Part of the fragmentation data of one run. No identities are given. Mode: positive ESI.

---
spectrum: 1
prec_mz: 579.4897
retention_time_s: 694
mz_array: [105.072,118.124,133.086,154.092,155.185,171.121,177.114,181.150,209.114,222.229,242.103,264.271,269.166,270.280,277.214,290.248,290.286,297.313,327.201,328.208,341.344,352.313,385.369,467.255,480.370,521.257,542.451,560.539,561.544,562.479,576.430,577.311,577.379,577.446,577.568,579.482]
intensity_array: [20,34,75,23,25,23,49,33,20,33,22,21,22,47,18,22,53,25,25,27,29,25,31,24,21,28,23,37,29,49,46,20,90,20,20,100]

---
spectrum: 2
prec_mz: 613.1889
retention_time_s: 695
mz_array: [432.229,433.235,446.240,447.217,460.219,461.234,462.231,463.242,491.243,505.254,506.278,511.114,512.148,513.159,515.164,519.235,525.126,526.137,527.129,528.134,533.267,534.257,535.274,539.142,540.150,541.139,542.152,584.142,585.183,586.190,587.185,588.183,597.161,598.152,611.428,613.181]
intensity_array: [4,4,2,2,2,9,6,2,3,5,2,2,2,3,4,2,11,3,9,3,3,5,2,2,2,2,2,2,8,5,6,4,2,2,4,100]

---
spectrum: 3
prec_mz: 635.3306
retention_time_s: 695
mz_array: [223.144,269.150,423.287,447.223,461.230,489.269,520.242,521.284,547.271,549.286,550.289,551.288,577.451,591.258,592.261,633.307,633.477,635.321]
intensity_array: [3,3,5,3,2,2,3,3,3,72,31,6,5,5,3,5,8,100]

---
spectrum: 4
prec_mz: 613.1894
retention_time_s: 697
mz_array: [126.056,165.161,181.104,279.086,308.292,431.183,433.189,434.245,446.209,447.215,461.233,462.239,463.244,491.243,504.222,505.263,506.265,512.117,513.161,515.152,519.239,525.124,526.125,527.127,528.126,534.263,535.264,540.141,541.136,567.178,569.113,585.181,586.185,587.182,588.193,611.420]
intensity_array: [27,24,32,23,19,21,22,23,25,26,86,24,22,22,19,91,31,24,21,24,24,47,36,71,25,76,26,26,23,21,28,92,42,100,24,40]

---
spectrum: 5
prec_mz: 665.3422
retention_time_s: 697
mz_array: [131.164,184.081,228.209,312.300,461.228,477.262,478.228,515.244,516.245,531.235,542.722,551.300,559.270,560.269,561.282,562.282,579.295,580.304,581.298,587.261,588.263,605.262,610.465,634.311,646.545,647.323,648.331,649.341,661.469,662.457,662.530,663.422,663.471,663.486,663.574,665.333]
intensity_array: [4,4,5,5,6,5,5,6,6,6,4,5,39,16,16,10,33,21,6,10,5,5,7,4,5,16,6,7,7,5,7,9,5,7,5,100]

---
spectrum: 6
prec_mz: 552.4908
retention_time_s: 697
mz_array: [113.135,142.940,177.114,208.207,221.168,233.126,248.125,264.268,265.165,265.272,276.195,278.281,282.281,283.176,296.295,298.331,306.316,311.298,312.292,341.338,362.188,425.787,502.461,511.316,516.509,534.522,535.453,535.523,536.461,536.529,549.287,549.495,550.296,550.526,550.623,550.886]
intensity_array: [11,11,12,13,16,10,8,66,8,22,10,16,7,29,7,7,15,14,8,10,10,10,8,11,25,48,100,26,73,9,11,10,29,12,26,17]

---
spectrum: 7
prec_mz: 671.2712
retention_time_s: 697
mz_array: [149.133,211.060,235.097,236.237,251.087,256.156,323.222,340.225,409.219,452.329,456.290,459.315,475.211,478.464,492.479,506.231,510.184,524.202,537.205,549.211,565.204,567.219,585.224,586.231,587.223,588.223,595.200,610.463,611.472,613.212,654.526,656.553,668.591,669.484,669.566,669.609]
intensity_array: [13,26,15,15,18,16,19,14,13,14,16,14,14,17,23,17,13,16,21,25,28,16,100,27,16,23,13,98,38,13,29,18,19,26,22,15]

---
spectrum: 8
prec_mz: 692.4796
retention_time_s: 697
mz_array: [193.051,204.086,211.059,233.157,237.139,267.118,274.148,284.147,289.119,307.071,315.178,341.222,368.277,390.184,414.277,450.280,451.293,469.381,498.341,511.188,511.471,516.477,550.730,563.313,580.350,605.260,610.464,632.444,633.454,678.540,689.376,689.513,690.372,690.412,690.481,692.470]
intensity_array: [3,4,8,4,3,5,3,6,4,5,4,4,6,4,5,4,6,3,4,4,4,4,3,3,6,4,6,14,7,7,4,8,4,7,5,100]

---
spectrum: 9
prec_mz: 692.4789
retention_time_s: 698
mz_array: [146.101,159.120,182.084,183.079,211.059,228.090,245.232,256.158,340.216,369.292,386.301,395.249,396.270,408.202,477.552,498.345,510.477,511.494,516.466,520.318,528.500,529.509,580.345,610.462,632.449,633.463,634.457,671.532,672.558,674.624,689.375,689.478,689.516,690.440,690.526,692.472]
intensity_array: [4,4,9,4,12,4,4,4,6,4,4,4,5,7,4,5,5,4,6,7,8,5,7,4,23,4,5,6,4,4,5,7,16,6,8,100]

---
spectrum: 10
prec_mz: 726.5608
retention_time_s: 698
mz_array: [95.086,121.097,123.079,123.116,145.103,146.120,178.161,179.177,194.085,235.212,245.229,257.226,258.233,260.235,272.259,274.252,275.239,276.243,279.253,293.268,297.203,311.279,368.316,383.414,528.477,546.489,547.490,548.491,556.069,564.497,663.501,708.541,709.541,722.516,723.511,724.630]
intensity_array: [7,10,7,7,12,10,7,10,7,7,11,28,16,16,20,33,12,12,7,7,8,9,13,7,32,85,17,8,7,16,12,100,30,8,22,11]

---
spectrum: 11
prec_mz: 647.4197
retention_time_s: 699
mz_array: [109.102,119.088,128.069,135.118,146.124,174.131,235.131,236.146,253.147,263.130,264.129,281.138,291.270,299.142,334.164,335.281,344.185,353.216,425.206,431.333,456.510,475.268,507.692,515.241,517.870,521.398,538.331,558.231,568.443,587.390,630.474,644.447,644.486,645.417,645.490,647.417]
intensity_array: [7,10,7,7,6,12,26,11,11,8,11,18,9,10,6,7,10,7,6,10,7,6,8,46,8,6,9,10,9,7,6,12,12,24,50,100]

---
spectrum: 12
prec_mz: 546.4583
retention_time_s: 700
mz_array: [91.057,95.085,105.071,107.085,129.073,133.100,135.113,144.091,158.110,161.133,163.148,164.154,179.150,215.177,241.194,252.234,258.223,259.206,260.210,262.154,276.240,312.262,368.297,447.399,480.437,485.751,488.210,510.432,510.506,511.437,526.480,528.440,529.442,535.261,544.368,544.492]
intensity_array: [12,11,13,11,22,10,8,9,8,12,31,14,8,9,23,18,14,23,11,8,12,12,8,8,9,9,9,48,12,14,11,100,30,9,11,12]

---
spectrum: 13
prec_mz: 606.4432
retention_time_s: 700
mz_array: [127.108,148.077,169.124,190.132,193.129,216.148,235.141,245.241,250.250,252.123,255.134,257.749,276.158,280.118,280.159,304.156,305.169,322.165,323.163,494.305,495.306,496.315,535.268,546.411,564.977,572.481,572.514,586.455,588.516,590.540,603.448,603.577,604.402,604.432,604.486,604.504]
intensity_array: [28,30,28,27,27,31,34,29,42,50,30,31,45,35,29,56,27,100,45,35,27,37,36,36,28,36,34,35,27,31,39,38,46,80,33,27]

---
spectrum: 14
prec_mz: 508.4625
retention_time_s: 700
mz_array: [133.087,139.145,177.115,239.148,240.160,341.341,447.413,487.547,491.429,492.431,493.425,506.281,506.335,506.378,506.444]
intensity_array: [33,11,19,37,15,7,12,12,100,33,16,15,14,15,15]

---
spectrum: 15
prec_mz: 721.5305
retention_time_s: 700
mz_array: [110.059,138.058,179.172,183.198,186.072,205.123,277.157,289.112,294.139,295.165,300.237,379.212,491.333,492.351,521.819,528.482,546.484,547.326,550.478,551.371,586.535,615.254,631.168,631.446,632.189,663.500,664.483,701.540,708.539,717.475,717.548,718.458,718.551,719.226,719.473,721.521]
intensity_array: [5,4,9,5,4,5,8,5,5,7,5,5,6,5,4,8,17,5,5,5,6,5,4,6,6,14,10,5,12,5,9,6,12,5,18,100]

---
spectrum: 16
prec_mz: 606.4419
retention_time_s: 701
mz_array: [122.100,137.058,159.117,189.130,207.142,225.037,253.108,258.144,260.178,276.162,277.163,280.159,281.097,304.160,309.163,322.164,323.162,364.246,365.241,388.278,434.297,447.370,475.802,495.324,535.262,555.752,563.273,586.489,588.547,590.475,590.519,603.396,603.599,604.424,604.514,606.437]
intensity_array: [7,7,7,9,8,8,6,7,7,16,12,14,10,15,7,35,11,16,7,8,14,7,7,9,13,6,7,7,12,8,7,10,9,7,7,100]

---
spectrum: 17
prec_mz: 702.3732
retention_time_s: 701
mz_array: [122.094,144.065,207.076,237.134,271.127,399.376,430.255,447.232,448.217,448.299,461.227,462.242,463.242,489.277,517.262,519.233,534.264,534.546,535.268,535.348,536.273,537.281,539.347,560.199,573.465,574.442,588.380,619.310,620.728,683.516,699.489,699.576,700.407,700.496,700.546,702.363]
intensity_array: [4,5,5,6,5,4,4,5,4,4,11,6,6,5,6,6,100,4,81,5,18,13,5,6,4,3,5,4,5,5,4,12,6,9,7,95]

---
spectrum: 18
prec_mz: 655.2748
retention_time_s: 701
mz_array: [195.103,223.142,233.076,235.093,252.113,269.149,284.294,291.165,331.096,335.192,353.207,381.127,381.273,409.219,443.325,444.321,461.240,487.303,515.246,516.253,529.380,563.223,567.211,568.224,569.231,570.234,571.228,572.233,577.457,599.439,639.546,652.399,652.908,653.420,653.534,655.269]
intensity_array: [13,25,11,11,15,15,12,11,12,12,20,20,15,14,16,11,13,11,11,16,16,13,19,13,100,31,37,29,16,12,11,18,14,13,17,100]

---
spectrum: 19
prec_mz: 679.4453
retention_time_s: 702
mz_array: [153.054,169.069,175.077,189.162,193.086,195.101,207.097,211.098,215.071,233.081,235.087,237.077,239.094,244.134,251.091,252.097,261.076,262.084,279.088,280.092,311.294,371.173,376.329,404.072,405.130,477.316,505.272,506.281,617.407,619.411,659.549,664.487,676.472,677.423,677.497,679.437]
intensity_array: [5,5,6,4,5,5,7,8,6,11,5,6,17,4,9,4,4,6,18,7,8,4,4,4,4,8,13,6,11,6,4,5,8,70,100,61]

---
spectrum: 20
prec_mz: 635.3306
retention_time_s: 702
mz_array: [109.104,145.100,155.064,209.223,223.147,224.149,251.135,269.154,294.282,335.200,353.207,381.277,459.238,465.338,507.333,533.251,535.258,537.465,548.271,549.282,575.300,576.308,577.455,578.465,579.475,584.540,593.283,594.286,615.487,631.501,631.807,632.414,633.341,633.471,633.575,635.323]
intensity_array: [4,4,5,4,8,5,4,6,4,5,5,5,4,6,4,8,6,4,4,5,7,4,28,11,4,4,22,10,4,6,4,8,9,100,5,34]

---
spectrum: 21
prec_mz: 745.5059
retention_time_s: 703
mz_array: [147.114,163.146,189.163,224.103,249.159,265.111,307.219,308.235,333.218,335.265,337.264,339.204,379.224,420.152,423.268,469.148,491.270,491.348,492.356,493.265,573.354,580.518,585.456,603.477,625.457,685.470,686.476,736.907,741.893,742.487,742.528,742.594,743.491,743.562,743.578,745.497]
intensity_array: [8,7,9,6,14,7,6,7,7,11,8,7,23,11,8,6,7,26,10,8,17,7,8,9,19,22,12,11,8,7,8,6,13,12,15,100]

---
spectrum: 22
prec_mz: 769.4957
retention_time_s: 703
mz_array: [107.086,118.083,133.100,139.084,140.075,194.997,243.084,265.105,267.166,283.110,307.228,335.252,397.262,404.304,407.277,444.242,447.282,461.236,489.248,491.259,492.267,519.080,519.289,520.302,540.031,587.464,605.499,709.514,741.352,755.476,765.463,765.547,766.488,766.549,767.548,769.486]
intensity_array: [6,7,10,9,7,8,8,15,6,11,9,10,7,8,8,6,6,6,11,45,10,6,25,7,6,14,6,9,6,8,9,42,8,26,23,100]

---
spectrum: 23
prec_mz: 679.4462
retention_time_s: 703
mz_array: [189.091,193.083,195.098,205.088,207.106,209.080,233.085,235.094,239.094,279.088,280.085,289.148,305.176,307.151,363.224,369.390,505.279,507.285,511.275,563.372,567.318,617.401,618.411,676.469,676.596,677.426,677.496,679.440]
intensity_array: [3,7,6,4,4,4,5,4,11,7,3,4,4,4,4,4,4,3,4,4,4,5,4,4,5,48,100,29]

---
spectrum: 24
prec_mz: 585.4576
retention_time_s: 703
mz_array: [119.091,122.102,123.116,137.068,137.135,139.131,149.102,159.116,167.073,193.043,229.196,231.179,243.207,244.118,244.215,250.251,257.213,266.281,281.204,284.295,307.227,308.231,312.327,335.258,336.266,337.278,363.275,475.396,541.515,566.580,567.548,572.549,582.498,583.442,583.485,585.454]
intensity_array: [14,15,14,15,14,18,18,21,15,17,20,19,17,18,18,16,14,14,15,24,41,17,20,36,20,23,21,14,16,17,16,20,17,16,20,100]

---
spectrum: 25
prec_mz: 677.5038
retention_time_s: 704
mz_array: [139.085,142.051,156.076,165.091,186.087,187.073,189.092,190.102,193.085,200.098,205.089,211.151,215.073,217.085,221.080,233.081,237.076,239.091,251.092,257.106,261.077,279.088,280.089,305.170,313.166,451.226,505.274,561.340,562.340,617.405,618.402,674.461,674.543,675.467,675.517,677.496]
intensity_array: [2,2,2,3,2,2,2,2,10,2,3,2,4,3,4,10,7,14,4,3,3,7,2,3,2,2,5,2,3,5,4,9,3,9,3,100]

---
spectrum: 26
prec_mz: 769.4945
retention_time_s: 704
mz_array: [95.087,135.119,149.131,187.143,190.162,201.087,241.197,255.198,265.108,275.201,295.125,307.228,308.229,309.234,312.203,313.278,399.278,415.250,469.244,478.327,491.263,492.266,493.264,517.266,519.296,520.301,521.305,751.502,754.477,765.477,765.546,766.484,766.550,767.423,767.544,769.486]
intensity_array: [3,6,5,3,3,3,3,3,6,3,3,4,4,4,4,3,7,4,3,3,23,16,4,4,14,8,6,6,3,5,27,6,15,3,11,100]

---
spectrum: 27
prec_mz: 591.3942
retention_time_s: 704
mz_array: [127.034,156.079,193.049,211.057,213.074,250.251,261.226,262.252,263.258,264.266,270.276,289.251,313.275,332.228,480.262,535.307,572.424,572.539,573.544,574.514,574.575,575.517,576.505,589.244,589.442,591.387]
intensity_array: [4,4,4,3,4,7,4,3,4,7,3,4,8,5,6,3,3,7,4,5,3,4,5,3,100,76]

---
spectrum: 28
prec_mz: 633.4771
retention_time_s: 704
mz_array: [125.107,147.112,155.071,175.146,199.108,201.048,204.092,216.104,223.148,224.151,243.139,269.148,282.088,407.173,465.324,507.322,521.290,549.250,551.263,567.450,573.723,577.454,578.471,593.272,612.487,616.533,629.893,630.375,630.458,630.520,630.597,630.880,631.435,631.520,631.601,633.470]
intensity_array: [2,3,3,2,1,2,2,2,2,2,2,2,2,2,2,2,3,3,2,2,2,9,4,4,2,3,3,3,2,3,4,1,6,2,2,100]

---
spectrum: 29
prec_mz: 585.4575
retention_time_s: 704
mz_array: [107.082,119.083,165.050,173.096,175.149,178.087,181.055,193.120,221.116,225.072,233.189,243.212,253.073,259.204,266.286,268.308,284.298,307.229,309.135,309.205,313.282,327.301,335.259,336.252,337.265,397.185,397.263,398.269,409.314,441.324,463.299,552.899,566.548,567.447,583.404,585.451]
intensity_array: [12,14,18,15,15,13,12,12,15,12,23,21,36,14,18,14,23,25,12,14,17,12,38,14,24,14,25,17,13,15,13,13,32,18,20,100]

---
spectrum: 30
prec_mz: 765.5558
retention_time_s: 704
mz_array: [99.043,111.013,128.107,137.839,141.189,159.124,265.106,266.116,270.231,283.121,296.297,297.297,299.243,307.226,313.281,314.315,400.277,425.360,491.263,492.263,493.299,519.291,568.531,585.462,586.536,663.497,703.455,750.589,761.505,761.575,762.472,762.588,763.463,763.539,763.583,765.547]
intensity_array: [4,4,5,4,5,7,6,9,4,5,9,5,4,7,6,7,4,5,18,5,4,12,5,7,7,5,5,6,5,5,6,8,16,9,15,100]

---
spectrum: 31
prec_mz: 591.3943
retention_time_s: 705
mz_array: [133.100,142.061,149.059,165.056,167.068,177.086,186.089,193.049,194.055,195.064,199.093,211.060,213.076,261.224,262.251,279.252,313.273,334.234,335.256,352.328,367.138,405.202,420.242,463.303,479.263,480.263,481.270,535.333,572.541,573.505,573.542,574.519,575.521,588.476,589.442,591.386]
intensity_array: [4,3,4,8,3,5,5,10,3,3,3,16,5,6,11,4,11,4,6,4,3,5,3,3,15,4,8,9,9,6,4,8,7,3,95,100]

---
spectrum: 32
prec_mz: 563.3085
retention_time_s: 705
mz_array: [201.093,433.196,433.232,434.246,435.254,436.256,447.220,448.222,461.233,462.234,476.219,477.216,504.247,505.251,507.277,517.259,518.267,521.374,529.955,532.244,533.253,534.259,535.300,536.272,536.305,537.276,546.533,548.279,548.523,549.272,560.384,561.286,561.369,561.408,561.498,563.300]
intensity_array: [1,2,2,3,7,2,4,3,2,3,2,1,2,2,3,2,1,1,1,1,2,2,9,5,4,2,1,1,1,1,2,10,2,1,1,100]

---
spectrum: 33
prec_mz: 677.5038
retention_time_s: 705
mz_array: [105.066,118.122,135.088,156.075,187.074,193.082,199.094,205.088,211.094,215.085,221.084,233.083,237.078,239.091,251.092,264.264,279.086,287.272,297.098,313.169,485.257,505.273,551.342,565.293,565.355,567.313,597.350,617.418,618.403,674.454,674.526,675.397,675.465,675.517,675.752,677.497]
intensity_array: [3,2,2,3,2,3,3,2,3,3,3,5,4,11,3,2,5,3,2,2,2,3,2,2,2,3,2,4,2,4,3,2,4,4,2,100]

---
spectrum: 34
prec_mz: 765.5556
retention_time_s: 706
mz_array: [92.048,119.083,132.097,146.119,147.081,222.189,245.079,259.110,265.109,266.111,274.129,283.124,291.241,307.220,308.232,323.115,335.258,364.179,391.325,477.324,491.250,519.289,525.414,568.530,569.532,586.545,587.474,595.277,716.497,761.481,761.545,761.598,762.584,763.472,763.574,765.547]
intensity_array: [5,9,6,8,5,6,7,4,19,8,4,7,4,7,5,4,9,7,5,6,6,5,5,5,5,5,7,5,4,5,7,12,12,16,10,100]

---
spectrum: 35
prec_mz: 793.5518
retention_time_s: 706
mz_array: [113.069,141.095,141.165,147.115,177.122,184.069,193.005,201.159,262.217,291.223,296.289,297.297,314.297,319.219,320.216,418.180,432.304,493.266,497.309,498.310,513.282,520.299,537.302,538.314,539.307,571.733,591.357,616.540,620.506,621.509,631.484,773.585,790.517,790.702,791.521,793.543]
intensity_array: [6,6,6,5,6,6,6,5,8,8,8,5,11,6,7,5,6,6,27,16,6,5,16,5,6,7,6,6,8,10,5,5,9,6,15,100]

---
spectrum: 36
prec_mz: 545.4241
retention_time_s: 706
mz_array: [97.097,98.074,105.069,111.115,123.117,125.130,155.066,167.176,172.078,214.062,293.128,294.336,364.401,381.412,382.417,399.417,419.285,484.445,529.429,529.509,531.495,543.402,543.462,543.546,545.417]
intensity_array: [6,7,5,11,6,5,6,8,5,8,10,6,5,15,12,5,14,5,6,5,7,6,8,5,100]

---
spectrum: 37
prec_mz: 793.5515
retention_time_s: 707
mz_array: [127.040,145.098,146.112,157.101,159.129,177.172,184.074,195.001,217.147,263.053,278.279,296.294,301.245,307.137,313.292,319.226,320.230,354.166,366.162,375.254,497.304,498.315,527.209,537.305,548.399,593.409,620.502,656.392,738.477,789.481,790.511,790.575,790.636,791.450,791.530,793.541]
intensity_array: [4,4,4,4,5,5,5,5,3,4,5,7,5,3,4,5,5,3,3,4,19,9,3,4,4,5,12,3,6,3,9,8,7,4,10,100]

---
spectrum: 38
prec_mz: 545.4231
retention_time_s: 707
mz_array: [111.117,125.134,133.102,141.075,142.058,162.149,169.194,195.209,227.129,235.100,237.269,239.269,242.121,315.659,380.413,381.405,382.410,399.410,406.686,448.383,450.998,511.296,528.363,529.392,529.461,530.451,543.393,543.474,543.530,545.416]
intensity_array: [8,5,5,6,8,5,5,5,5,4,5,4,5,5,5,36,14,4,6,5,6,5,4,5,5,3,9,3,5,100]

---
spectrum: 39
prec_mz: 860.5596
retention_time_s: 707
mz_array: [257.115,275.128,282.184,314.168,315.185,321.129,326.183,332.185,332.219,336.158,344.192,360.177,361.180,362.239,377.184,378.191,390.190,418.179,421.259,436.707,520.501,576.264,631.445,679.767,688.396,738.479,740.498,741.492,793.540,798.512,799.526,800.521,802.539,857.525,858.531,858.668]
intensity_array: [12,20,17,20,21,21,15,43,12,13,12,25,11,13,11,13,21,26,12,15,16,16,13,13,18,17,14,15,14,21,17,42,15,21,100,16]

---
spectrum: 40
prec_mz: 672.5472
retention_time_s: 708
mz_array: [121.065,173.062,182.081,193.083,209.136,239.093,240.187,244.133,279.089,288.250,289.139,294.129,305.140,335.219,369.656,433.831,448.266,456.300,480.321,495.496,497.508,498.350,529.377,535.739,554.517,562.324,610.467,611.467,618.391,652.540,655.515,669.578,670.411,670.514,670.588,672.543]
intensity_array: [17,19,18,28,24,27,19,19,33,22,18,48,20,21,20,19,17,47,29,20,21,24,26,20,24,25,31,26,20,23,42,22,21,18,17,100]

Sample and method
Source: Cyanobacteria
MS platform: maXis
Preparation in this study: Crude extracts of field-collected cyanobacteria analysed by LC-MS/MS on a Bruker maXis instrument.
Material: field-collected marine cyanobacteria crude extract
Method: maXis LC-MS/MS
Dataset: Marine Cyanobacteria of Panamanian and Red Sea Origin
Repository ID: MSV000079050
